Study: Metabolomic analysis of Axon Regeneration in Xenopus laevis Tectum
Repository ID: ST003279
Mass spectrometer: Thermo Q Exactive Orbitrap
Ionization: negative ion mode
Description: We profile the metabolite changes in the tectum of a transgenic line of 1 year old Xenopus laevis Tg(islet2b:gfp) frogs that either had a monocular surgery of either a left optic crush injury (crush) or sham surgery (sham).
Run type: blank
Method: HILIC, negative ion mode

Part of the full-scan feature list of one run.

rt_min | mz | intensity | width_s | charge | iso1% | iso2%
4.16 | 134.8482 | 4.2e3 | 27 | - | - | -
4.16 | 132.8509 | 4.2e3 | 21 | - | - | -
4.16 | 182.8100 | 3.9e3 | 28 | - | - | -
4.16 | 170.9436 | 3.7e3 | 35 | - | - | -
4.16 | 132.8719 | 3.6e3 | 32 | - | - | -
4.16 | 208.7863 | 3.6e3 | 43 | - | - | -
4.16 | 315.8047 | 3.6e3 | 37 | - | - | -
4.16 | 242.9435 | 3.6e3 | 57 | - | - | -
4.16 | 188.9714 | 3.4e3 | 35 | - | - | -
4.16 | 132.8821 | 3.3e3 | 46 | - | - | -
4.16 | 182.8995 | 3.3e3 | 41 | - | - | -
4.16 | 160.9535 | 3.1e3 | 42 | - | - | -
4.16 | 172.9407 | 3.0e3 | 50 | - | - | -
4.16 | 226.8239 | 2.7e3 | 27 | - | - | -
4.16 | 160.8674 | 2.3e3 | 26 | - | - | -
4.20 | 102.9557 | 2.1e4 | 14 | - | - | -
4.20 | 213.8026 | 1.2e4 | 37 | - | - | -
4.20 | 172.0754 | 5.5e3 | 19 | - | - | -
4.20 | 218.9633 | 5.0e3 | 27 | - | - | -
4.20 | 134.8229 | 5.0e3 | 16 | - | - | -
4.20 | 197.7330 | 4.8e3 | 44 | - | - | -
4.20 | 132.8261 | 4.2e3 | 27 | - | - | -
4.20 | 211.0584 | 4.0e3 | 94 | - | - | -
4.20 | 299.1001 | 3.8e3 | 19 | - | - | -
4.20 | 185.8449 | 3.7e3 | 43 | - | - | -
4.20 | 173.8674 | 3.7e3 | 43 | - | - | -
4.20 | 75.0075 | 3.5e3 | 31 | - | - | -
4.20 | 91.8756 | 3.4e3 | 42 | - | - | -
4.20 | 134.8553 | 3.3e3 | 27 | - | - | -
4.20 | 199.8458 | 3.2e3 | 23 | - | - | -
4.20 | 162.7828 | 3.1e3 | 44 | - | - | -
4.20 | 789.5122 | 3.0e3 | 21 | - | - | -
4.20 | 233.9308 | 2.4e3 | 42 | - | - | -
4.20 | 258.0558 | 2.3e3 | 30 | - | - | -
4.20 | 87.7243 | 2.2e3 | 75 | - | - | -
4.24 | 87.7243 | 3.2e3 | 37 | - | - | -
4.24 | 137.0081 | 3.0e3 | 30 | - | - | -
4.28 | 181.8993 | 1.3e4 | 41 | - | - | -
4.28 | 231.8181 | 6.9e3 | 45 | - | - | -
4.28 | 96.9590 | 6.6e3 | 25 | - | - | -
4.28 | 89.0232 | 6.3e3 | 27 | - | - | -
4.28 | 309.1018 | 5.6e3 | 32 | - | - | -
4.28 | 132.8512 | 3.6e3 | 16 | - | - | -
4.28 | 115.0026 | 3.2e3 | 27 | - | - | -
4.28 | 212.8208 | 3.0e3 | 21 | - | - | -
4.28 | 192.9323 | 3.0e3 | 53 | - | - | -
4.28 | 223.0835 | 2.7e3 | 35 | - | - | -
4.28 | 879.1767 | 2.7e3 | 44 | - | - | -
4.28 | 148.9057 | 2.5e3 | 19 | - | - | -
4.28 | 227.8942 | 2.4e3 | 36 | - | - | -
4.28 | 206.9214 | 2.0e3 | 32 | - | - | -
4.28 | 94.9893 | 1.8e3 | 28 | - | - | -
4.32 | 134.8680 | 8.5e3 | 43 | - | - | -
4.32 | 486.0687 | 3.9e3 | 73 | - | - | -
4.35 | 249.9419 | 1.3e4 | 32 | - | - | -
4.35 | 132.8711 | 6.7e3 | 12 | - | - | -
4.35 | 179.8633 | 2.9e3 | 24 | - | - | -
4.35 | 504.7113 | 2.0e3 | 38 | - | - | -
4.39 | 136.9089 | 2.3e4 | 32 | - | - | -
4.39 | 126.8800 | 1.8e4 | 16 | - | - | -
4.39 | 157.8623 | 1.4e4 | 39 | - | - | -
4.39 | 188.9327 | 1.3e4 | 37 | - | - | -
4.39 | 128.8771 | 1.3e4 | 13 | - | - | -
4.39 | 112.9868 | 1.0e4 | 27 | - | - | -
4.39 | 174.8643 | 1.0e4 | 39 | - | - | -
4.39 | 136.8646 | 9.2e3 | 28 | - | - | -
4.39 | 135.9119 | 8.5e3 | 43 | - | - | -
4.39 | 194.9149 | 7.1e3 | 37 | - | - | -
4.39 | 184.8859 | 6.7e3 | 13 | - | - | -
4.39 | 178.9037 | 6.5e3 | 18 | - | - | -
4.39 | 138.9059 | 5.7e3 | 39 | - | - | -
4.39 | 194.9238 | 5.5e3 | 13 | - | - | -
4.39 | 164.8389 | 5.1e3 | 26 | - | - | -
4.39 | 217.8653 | 5.0e3 | 46 | - | - | -
4.39 | 250.8844 | 4.5e3 | 34 | - | - | -
4.39 | 197.8216 | 3.9e3 | 18 | - | - | -
4.39 | 195.8377 | 3.8e3 | 57 | - | - | -
4.39 | 197.8346 | 3.8e3 | 53 | - | - | -
4.39 | 308.7695 | 3.8e3 | 16 | - | - | -
4.39 | 172.0993 | 3.5e3 | 14 | - | - | -
4.39 | 220.1000 | 3.4e3 | 20 | - | - | -
4.39 | 195.8213 | 3.3e3 | 11 | - | - | -
4.39 | 195.8246 | 2.7e3 | 39 | - | - | -
4.39 | 297.8694 | 2.6e3 | 41 | - | - | -
4.39 | 113.0165 | 2.1e3 | 20 | - | - | -
4.43 | 215.8683 | 7.9e3 | 18 | - | - | -
4.43 | 208.0593 | 4.8e3 | 40 | - | - | -
4.43 | 248.9734 | 4.2e3 | 153 | - | - | -
4.47 | 179.8412 | 2.3e4 | 14 | - | - | -
4.47 | 171.8704 | 2.2e4 | 42 | - | - | -
4.47 | 161.8491 | 1.9e4 | 11 | - | - | -
4.47 | 199.7995 | 1.9e4 | 40 | - | - | -
4.47 | 163.8462 | 1.7e4 | 11 | - | - | -
4.47 | 105.9593 | 1.5e4 | 19 | - | - | -
4.47 | 211.8305 | 1.1e4 | 13 | - | - | -
4.47 | 125.8719 | 8.0e3 | 27 | - | - | -
4.47 | 160.8465 | 7.7e3 | 18 | - | - | -
4.47 | 181.8382 | 7.5e3 | 16 | - | - | -
4.47 | 199.8108 | 7.2e3 | 45 | - | - | -
4.47 | 195.8835 | 7.0e3 | 30 | - | - | -
4.47 | 168.8748 | 6.8e3 | 30 | - | - | -
4.47 | 208.8368 | 6.7e3 | 11 | - | - | -
4.47 | 208.0589 | 5.6e3 | 50 | - | - | -
4.47 | 165.8432 | 5.4e3 | 21 | - | - | -
4.47 | 195.8191 | 5.2e3 | 28 | - | - | -
4.47 | 160.8957 | 4.6e3 | 20 | - | - | -
4.47 | 162.8938 | 4.3e3 | 18 | - | - | -
4.47 | 127.8689 | 4.2e3 | 35 | - | - | -
4.47 | 186.8831 | 4.2e3 | 20 | - | - | -
4.47 | 251.1152 | 3.9e3 | 51 | - | - | -
4.47 | 160.8472 | 3.9e3 | 18 | - | - | -
4.47 | 119.9459 | 3.8e3 | 13 | - | - | -
4.47 | 199.8799 | 3.7e3 | 30 | - | - | -
4.47 | 237.8614 | 3.6e3 | 28 | - | - | -
4.47 | 160.8483 | 3.6e3 | 16 | - | - | -
4.47 | 140.9118 | 3.5e3 | 30 | - | - | -
4.47 | 122.8930 | 3.3e3 | 18 | - | - | -
4.47 | 162.8164 | 2.7e3 | 11 | - | - | -
4.47 | 212.0680 | 2.2e3 | 23 | - | - | -
4.47 | 127.8802 | 2.0e3 | 22 | - | - | -
4.51 | 148.9512 | 2.5e3 | 15 | - | - | -
4.54 | 125.8831 | 2.9e3 | 22 | - | - | -
4.57 | 201.7964 | 3.1e3 | 35 | - | - | -
4.60 | 179.8413 | 1.5e4 | 10 | - | - | -
4.60 | 454.6769 | 1.2e4 | 36 | - | - | -
4.60 | 208.9341 | 5.0e3 | 17 | - | - | -
4.60 | 197.8366 | 4.9e3 | 35 | - | - | -
4.60 | 210.9314 | 2.6e3 | 14 | - | - | -
4.60 | 87.7270 | 2.5e3 | 28 | - | - | -
4.60 | 789.5328 | 2.0e3 | 15 | - | - | -
4.60 | 275.8244 | 1.4e3 | 23 | - | - | -
4.60 | 409.1918 | 1.4e3 | 19 | - | - | -
4.65 | 162.8355 | 2.2e4 | 13 | - | - | -
4.65 | 199.8006 | 1.8e4 | 15 | - | - | -
4.65 | 172.0834 | 8.9e3 | 13 | - | - | -
4.65 | 156.0559 | 7.3e3 | 13 | - | - | -
4.65 | 197.7954 | 3.4e3 | 11 | - | - | -
4.65 | 175.8488 | 2.1e3 | 11 | - | - | -
4.65 | 197.8479 | 2.0e3 | 37 | - | - | -
4.65 | 195.8871 | 1.2e3 | 21 | - | - | -
4.68 | 105.0182 | 1.6e4 | 11 | - | - | -
4.68 | 94.9239 | 1.5e4 | 13 | - | - | -
4.68 | 195.8396 | 4.8e3 | 19 | - | - | -
4.68 | 197.7343 | 4.5e3 | 12 | - | - | -
4.68 | 197.7805 | 4.1e3 | 32 | - | - | -
4.68 | 195.7384 | 4.0e3 | 28 | - | - | -
4.68 | 197.8829 | 3.9e3 | 21 | - | - | -
4.68 | 81.9770 | 2.4e3 | 25 | - | - | -
4.68 | 199.7301 | 2.1e3 | 22 | - | - | -
4.72 | 199.7998 | 2.3e4 | 21 | - | - | -
4.72 | 92.9268 | 2.2e4 | 11 | - | - | -
4.72 | 179.8413 | 2.0e4 | 19 | - | - | -
4.72 | 409.6564 | 1.9e4 | 27 | - | - | -
4.72 | 203.8440 | 1.3e4 | 25 | - | - | -
4.72 | 452.6800 | 1.1e4 | 36 | - | - | -
4.72 | 456.6740 | 6.9e3 | 39 | - | - | -
4.72 | 253.8269 | 6.7e3 | 25 | - | - | -
4.72 | 181.8385 | 6.0e3 | 21 | - | - | -
4.72 | 265.8512 | 6.0e3 | 24 | - | - | -
4.72 | 104.9527 | 5.9e3 | 11 | - | - | -
4.72 | 217.8598 | 5.1e3 | 39 | - | - | -
4.72 | 450.6831 | 4.6e3 | 32 | - | - | -
4.72 | 435.6922 | 4.4e3 | 25 | - | - | -
4.72 | 220.7975 | 3.7e3 | 31 | - | - | -
4.72 | 267.8483 | 3.5e3 | 14 | - | - | -
4.72 | 458.6711 | 3.2e3 | 17 | - | - | -
4.72 | 244.0958 | 3.0e3 | 30 | - | - | -
4.72 | 436.5767 | 2.2e3 | 35 | - | - | -
4.72 | 116.0028 | 2.1e3 | 31 | - | - | -
4.72 | 117.9999 | 1.8e3 | 26 | - | - | -
4.72 | 430.5857 | 1.7e3 | 27 | - | - | -
4.72 | 279.8669 | 1.7e3 | 14 | - | - | -
4.72 | 360.6472 | 1.7e3 | 12 | - | - | -
4.72 | 256.9943 | 1.2e3 | 26 | - | - | -
4.72 | 142.9089 | 1.1e3 | 34 | - | - | -
4.75 | 445.6757 | 2.1e4 | 33 | - | - | -
4.75 | 465.7190 | 1.2e4 | 31 | - | - | -
4.75 | 195.8179 | 8.3e3 | 45 | - | - | -
4.75 | 256.8221 | 7.7e3 | 15 | - | - | -
4.75 | 164.8384 | 7.2e3 | 17 | - | - | -
4.75 | 473.7070 | 7.2e3 | 35 | - | - | -
4.75 | 258.8191 | 7.2e3 | 23 | - | - | -
4.75 | 197.8232 | 6.9e3 | 17 | - | - | -
4.75 | 197.7327 | 6.4e3 | 27 | - | - | -
4.75 | 195.7367 | 6.0e3 | 21 | - | - | -
4.75 | 197.7782 | 5.8e3 | 25 | - | - | -
4.75 | 447.6729 | 5.6e3 | 31 | - | - | -
4.75 | 195.8267 | 5.4e3 | 8 | - | - | -
4.75 | 197.7929 | 4.8e3 | 13 | - | - | -
4.75 | 261.8133 | 4.8e3 | 13 | - | - | -
4.75 | 197.7903 | 4.4e3 | 13 | - | - | -
4.75 | 432.5826 | 3.9e3 | 34 | - | - | -
4.75 | 218.8005 | 3.2e3 | 12 | - | - | -
4.75 | 199.8214 | 2.8e3 | 13 | - | - | -
4.75 | 199.7745 | 2.8e3 | 39 | - | - | -
4.75 | 260.8160 | 2.5e3 | 15 | - | - | -
4.75 | 110.8979 | 2.1e3 | 29 | - | - | -
4.75 | 197.7670 | 2.0e3 | 34 | - | - | -
4.75 | 475.7040 | 2.0e3 | 25 | - | - | -
4.75 | 221.8422 | 1.9e3 | 21 | - | - | -
4.75 | 199.7910 | 1.8e3 | 19 | - | - | -
4.75 | 199.7876 | 1.7e3 | 23 | - | - | -
4.75 | 144.0343 | 1.4e3 | 23 | - | - | -
4.79 | 148.9517 | 2.8e3 | 8 | - | - | -
4.82 | 173.0845 | 6.8e3 | 15 | - | - | -
4.82 | 107.9927 | 3.5e3 | 12 | - | - | -
4.85 | 197.8141 | 1.0e4 | 27 | - | - | -
4.85 | 134.8671 | 1.1e3 | 10 | - | - | -
4.85 | 87.7204 | 9.2e2 | 26 | - | - | -
4.88 | 419.6415 | 4.1e3 | 27 | - | - | -
4.88 | 434.5797 | 3.7e3 | 33 | - | - | -
4.88 | 125.8719 | 3.6e3 | 20 | - | - | -
4.88 | 422.5998 | 3.1e3 | 31 | - | - | -
4.88 | 414.6507 | 2.5e3 | 27 | - | - | -
4.88 | 219.8451 | 2.4e3 | 10 | - | - | -
4.88 | 197.8240 | 2.0e3 | 17 | - | - | -
4.88 | 222.8526 | 1.5e3 | 18 | - | - | -
4.88 | 493.7316 | 1.3e3 | 21 | - | - | -
4.88 | 199.8194 | 1.1e3 | 16 | - | - | -
4.88 | 446.6767 | 9.0e2 | 14 | - | - | -
4.88 | 162.8282 | 7.6e2 | 18 | - | - | -
4.92 | 180.8991 | 2.0e4 | 18 | - | - | -
4.92 | 155.8733 | 1.7e4 | 14 | - | - | -
4.92 | 187.8605 | 1.7e4 | 12 | - | - | -
4.92 | 84.9499 | 1.6e4 | 15 | - | - | -
4.92 | 180.9724 | 1.5e4 | 10 | - | - | -
4.92 | 138.8592 | 1.4e4 | 14 | - | - | -
4.92 | 195.8165 | 1.3e4 | 54 | - | - | -
4.92 | 418.6057 | 1.2e4 | 29 | - | - | -
4.92 | 416.6087 | 1.2e4 | 31 | - | - | -
4.92 | 189.8575 | 1.1e4 | 18 | - | - | -
4.92 | 420.6028 | 8.1e3 | 37 | - | - | -
4.92 | 189.9310 | 8.0e3 | 14 | - | - | -
4.92 | 197.8157 | 7.0e3 | 52 | - | - | -
4.92 | 414.6118 | 4.4e3 | 37 | - | - | -
4.92 | 440.6853 | 4.1e3 | 31 | - | - | -
4.92 | 444.6795 | 2.5e3 | 15 | - | - | -
4.92 | 407.6609 | 1.8e3 | 16 | - | - | -
4.92 | 197.7577 | 1.2e3 | 18 | - | - | -
4.92 | 207.8425 | 8.1e2 | 14 | - | - | -
4.96 | 164.8325 | 2.7e3 | 10 | - | - | -
4.96 | 789.5057 | 1.6e3 | 38 | - | - | -
4.96 | 199.7765 | 1.4e3 | 22 | - | - | -
4.96 | 170.8718 | 1.2e3 | 18 | - | - | -
4.96 | 148.9514 | 1.0e3 | 12 | - | - | -
4.96 | 87.7244 | 9.1e2 | 30 | - | - | -
5.03 | 96.9209 | 1.7e3 | 41 | - | - | -
5.03 | 195.8406 | 1.6e3 | 14 | - | - | -
5.03 | 112.9824 | 1.4e3 | 11 | - | - | -
5.05 | 102.9556 | 1.9e4 | 16 | - | - | -
5.05 | 248.9605 | 1.3e4 | 8 | - | - | -
5.05 | 187.8609 | 1.1e4 | 9 | - | - | -
5.05 | 128.9586 | 9.8e3 | 9 | - | - | -
5.05 | 179.8413 | 7.6e3 | 7 | - | - | -
5.05 | 170.9435 | 6.0e3 | 13 | - | - | -
5.05 | 152.8828 | 5.5e3 | 9 | - | - | -
5.05 | 150.8858 | 5.4e3 | 9 | - | - | -
5.05 | 316.9481 | 5.1e3 | 9 | - | - | -
5.05 | 137.0082 | 5.0e3 | 8 | - | - | -
5.05 | 238.9316 | 3.5e3 | 9 | - | - | -
5.05 | 160.9146 | 3.3e3 | 13 | - | - | -
5.05 | 264.9347 | 2.3e3 | 12 | - | - | -
5.05 | 162.9117 | 2.3e3 | 13 | - | - | -
5.05 | 127.0003 | 2.1e3 | 20 | - | - | -
5.05 | 233.9182 | 1.9e3 | 22 | - | - | -
5.05 | 384.9358 | 1.9e3 | 8 | - | - | -
5.05 | 210.8419 | 1.9e3 | 26 | - | - | -
5.05 | 196.9464 | 1.8e3 | 30 | - | - | -
5.05 | 220.8709 | 1.8e3 | 14 | - | - | -
5.05 | 306.7727 | 1.3e3 | 24 | - | - | -
5.05 | 162.8599 | 1.2e3 | 18 | - | - | -
5.05 | 208.8449 | 9.5e2 | 15 | - | - | -
5.05 | 374.9069 | 9.4e2 | 19 | - | - | -
5.05 | 121.9430 | 8.8e2 | 14 | - | - | -
5.09 | 332.9222 | 2.0e3 | 11 | - | - | -
5.09 | 154.8799 | 1.6e3 | 30 | - | - | -
5.09 | 306.9195 | 1.3e3 | 18 | - | - | -
5.09 | 212.8390 | 1.3e3 | 9 | - | - | -
5.09 | 306.8460 | 1.1e3 | 20 | - | - | -
5.09 | 268.8012 | 9.2e2 | 23 | - | - | -
5.09 | 191.9313 | 8.0e2 | 15 | - | - | -
5.09 | 993.3963 | 5.8e2 | 9 | - | - | -
5.12 | 82.9529 | 1.5e4 | 12 | - | - | -
5.12 | 87.7260 | 8.0e2 | 24 | - | - | -
5.15 | 221.8003 | 4.0e3 | 12 | - | - | -
5.18 | 180.8990 | 1.3e4 | 14 | - | - | -
5.18 | 789.4899 | 9.5e2 | 21 | - | - | -
5.20 | 105.0182 | 6.6e3 | 14 | - | - | -
5.24 | 82.9707 | 2.0e4 | 10 | - | - | -
5.37 | 80.9736 | 2.1e4 | 8 | - | - | -
5.39 | 180.9724 | 1.6e4 | 6 | - | - | -
5.39 | 189.9310 | 4.7e3 | 6 | - | - | -
5.39 | 159.8444 | 3.6e3 | 6 | - | - | -
5.39 | 128.8770 | 2.6e3 | 6 | - | - | -
5.39 | 150.8857 | 2.4e3 | 8 | - | - | -
5.39 | 789.4734 | 1.1e3 | 10 | - | - | -
5.39 | 249.9419 | 1.0e3 | 14 | - | - | -
5.39 | 135.9120 | 8.1e2 | 16 | - | - | -
5.45 | 128.9319 | 5.4e2 | 20 | - | - | -
5.45 | 168.9886 | 4.4e2 | 17 | - | - | -
5.47 | 239.8584 | 7.1e2 | 17 | - | - | -
5.50 | 128.9585 | 5.3e3 | 6 | - | - | -
5.50 | 92.9268 | 3.7e3 | 11 | - | - | -
5.50 | 244.8769 | 5.9e2 | 24 | - | - | -
5.53 | 105.0181 | 5.3e3 | 9 | - | - | -
5.53 | 94.9238 | 3.3e3 | 8 | - | - | -
5.53 | 136.8621 | 2.9e3 | 11 | - | - | -
5.53 | 442.8211 | 4.5e2 | 8 | - | - | -
5.55 | 190.9279 | 2.0e4 | 8 | - | - | -
5.55 | 92.0058 | 1.4e4 | 6 | - | - | -
5.55 | 104.9527 | 1.2e4 | 6 | - | - | -
5.55 | 258.9161 | 8.1e3 | 9 | - | - | -
5.55 | 248.8871 | 6.9e3 | 11 | - | - | -
5.55 | 228.9027 | 5.0e3 | 11 | - | - | -
5.55 | 160.9147 | 4.9e3 | 11 | - | - | -
5.55 | 172.9406 | 4.8e3 | 13 | - | - | -
5.55 | 93.0067 | 3.6e3 | 6 | - | - | -
5.55 | 182.8961 | 3.6e3 | 9 | - | - | -
5.55 | 196.9466 | 3.2e3 | 13 | - | - | -
5.55 | 257.9192 | 2.8e3 | 9 | - | - | -
5.55 | 264.9347 | 2.7e3 | 13 | - | - | -
5.55 | 250.8842 | 2.5e3 | 9 | - | - | -
5.55 | 238.8582 | 2.4e3 | 8 | - | - | -
5.55 | 306.8460 | 2.3e3 | 11 | - | - | -
5.55 | 129.9748 | 2.1e3 | 13 | - | - | -
5.55 | 247.8902 | 2.0e3 | 25 | - | - | -
5.55 | 218.8738 | 2.0e3 | 11 | - | - | -
5.55 | 184.8859 | 1.9e3 | 17 | - | - | -
5.55 | 220.8709 | 1.9e3 | 9 | - | - | -
5.55 | 384.8625 | 1.6e3 | 8 | - | - | -
5.55 | 237.8613 | 1.5e3 | 19 | - | - | -
5.55 | 374.8336 | 1.5e3 | 16 | - | - | -
5.55 | 94.9893 | 1.2e3 | 9 | - | - | -
5.55 | 96.9209 | 1.2e3 | 9 | - | - | -
5.55 | 87.7223 | 1.2e3 | 11 | - | - | -
5.55 | 254.9058 | 1.2e3 | 9 | - | - | -
5.55 | 203.9468 | 1.2e3 | 14 | - | - | -
5.55 | 96.9589 | 1.1e3 | 13 | - | - | -
5.55 | 200.1189 | 1.1e3 | 9 | - | - | -
5.55 | 249.8873 | 1.1e3 | 9 | - | - | -
5.55 | 262.9029 | 1.0e3 | 14 | - | - | -
5.55 | 310.9314 | 1.0e3 | 6 | - | - | -
5.55 | 452.8500 | 9.5e2 | 16 | - | - | -
5.55 | 308.8430 | 9.4e2 | 11 | - | - | -
5.55 | 356.8464 | 9.0e2 | 20 | - | - | -
5.55 | 197.9628 | 8.3e2 | 80 | - | - | -
5.55 | 219.0967 | 8.1e2 | 27 | - | - | -
5.55 | 422.8369 | 7.9e2 | 28 | - | - | -
5.55 | 186.9176 | 7.9e2 | 27 | - | - | -
5.55 | 276.8329 | 7.9e2 | 8 | - | - | -
5.55 | 322.8933 | 7.4e2 | 31 | - | - | -
5.55 | 182.9880 | 6.7e2 | 17 | - | - | -
5.55 | 376.8305 | 6.1e2 | 8 | - | - | -
5.55 | 260.9166 | 6.0e2 | 9 | - | - | -
5.55 | 318.8717 | 6.0e2 | 20 | - | - | -
5.55 | 182.9767 | 5.6e2 | 8 | - | - | -
5.55 | 254.9171 | 5.5e2 | 17 | - | - | -
5.55 | 218.9632 | 5.4e2 | 6 | - | - | -
5.55 | 225.8971 | 3.7e2 | 14 | - | - | -
5.55 | 121.9429 | 3.2e2 | 14 | - | - | -
5.58 | 204.9437 | 3.2e3 | 9 | - | - | -
5.58 | 162.9117 | 2.7e3 | 11 | - | - | -
5.58 | 146.9377 | 2.6e3 | 17 | - | - | -
5.58 | 316.8747 | 2.4e3 | 9 | - | - | -
5.58 | 265.9509 | 6.3e2 | 19 | - | - | -
5.58 | 635.7562 | 6.2e2 | 14 | - | - | -
5.58 | 158.9777 | 4.9e2 | 8 | - | - | -
5.58 | 250.9648 | 4.6e2 | 24 | - | - | -
5.61 | 222.8680 | 5.2e2 | 9 | - | - | -
5.66 | 298.8876 | 2.0e3 | 25 | - | - | -
5.68 | 87.7206 | 8.0e2 | 74 | - | - | -
5.71 | 354.8494 | 7.2e2 | 20 | - | - | -
5.71 | 456.9101 | 6.5e2 | 17 | - | - | -
5.71 | 191.9309 | 4.2e2 | 16 | - | - | -
5.76 | 789.5272 | 7.5e2 | 19 | - | - | -
5.78 | 82.9707 | 1.2e4 | 13 | - | - | -
5.78 | 105.0182 | 9.1e3 | 13 | - | - | -
5.78 | 128.9585 | 5.9e3 | 8 | - | - | -
5.78 | 194.9882 | 3.5e3 | 6 | - | - | -
5.78 | 137.0081 | 3.3e3 | 6 | - | - | -
5.78 | 452.9233 | 3.0e3 | 19 | - | - | -
5.78 | 366.8751 | 1.4e3 | 38 | - | - | -
5.78 | 252.9475 | 1.1e3 | 38 | - | - | -
5.78 | 424.8339 | 8.1e2 | 25 | - | - | -
5.78 | 578.8691 | 8.0e2 | 13 | - | - | -
5.78 | 408.9069 | 7.6e2 | 17 | - | - | -
5.78 | 232.8968 | 7.2e2 | 14 | - | - | -
5.78 | 239.9351 | 6.9e2 | 14 | - | - | -
5.78 | 116.9714 | 6.8e2 | 16 | - | - | -
5.81 | 510.8817 | 1.4e3 | 22 | - | - | -
5.81 | 272.9319 | 7.4e2 | 8 | - | - | -
5.81 | 96.9589 | 7.4e2 | 11 | - | - | -
5.84 | 398.9513 | 1.7e3 | 9 | - | - | -
5.84 | 384.8624 | 1.6e3 | 16 | - | - | -
5.84 | 249.9640 | 1.3e3 | 24 | - | - | -
5.84 | 119.0339 | 1.3e3 | 24 | - | - | -
5.84 | 130.9566 | 8.4e2 | 9 | - | - | -
5.84 | 188.9712 | 7.2e2 | 33 | - | - | -
5.84 | 444.8915 | 5.8e2 | 24 | - | - | -
5.84 | 87.7269 | 5.0e2 | 25 | - | - | -
